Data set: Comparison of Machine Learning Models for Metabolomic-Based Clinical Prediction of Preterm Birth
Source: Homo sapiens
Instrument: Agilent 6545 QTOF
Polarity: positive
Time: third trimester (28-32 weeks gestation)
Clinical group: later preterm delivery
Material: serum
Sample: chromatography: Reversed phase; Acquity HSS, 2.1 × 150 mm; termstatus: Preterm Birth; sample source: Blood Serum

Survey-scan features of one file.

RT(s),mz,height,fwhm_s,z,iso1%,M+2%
134,98.518,7.0e2,6,-,-,-
134,139.036,1.0e3,8,-,-,-
134,228.066,5.4e2,10,-,-,-
135,98.060,5.1e2,6,-,-,-
136,171.063,1.7e3,22,-,-,-
136,204.123,9.6e2,7,-,-,-
137,90.976,4.6e2,33,-,-,-
137,170.042,8.6e2,9,-,-,-
137,200.071,4.9e2,13,-,-,-
138,247.129,2.8e3,8,1,14,-
138,216.196,5.1e2,9,-,-,-
140,149.021,4.7e2,7,-,-,-
141,228.969,5.4e2,31,-,-,-
142,155.068,4.3e2,7,-,-,-
142,160.097,4.5e2,5,-,-,-
143,164.032,1.1e3,7,-,-,-
143,132.004,2.8e3,175,-,-,-
143,104.008,6.1e2,34,-,-,-
143,142.939,4.7e2,58,-,-,-
144,229.104,7.8e2,10,-,-,-
145,195.082,1.8e3,19,-,-,-
145,164.920,5.8e2,31,-,-,-
145,247.105,4.9e2,8,-,-,-
145,157.096,1.7e3,4,-,-,-
145,111.092,1.1e3,5,-,-,-
145,943.988,4.5e2,61,-,-,-
146,130.086,2.4e3,6,-,-,-
146,279.100,9.7e2,8,-,-,-
146,224.089,4.9e2,8,-,-,-
146,217.099,4.6e2,13,-,-,-
147,202.144,1.0e3,7,-,-,-
147,209.092,1.9e3,8,1,16,-
147,136.075,8.6e2,6,-,-,-
147,305.085,5.6e2,10,-,-,-
147,192.065,5.1e2,8,-,-,-
148,163.034,1.3e3,6,-,-,-
148,152.068,1.2e3,8,-,-,-
148,227.186,8.3e2,8,-,-,-
148,201.074,1.0e3,8,-,-,-
148,275.109,7.4e2,15,-,-,-
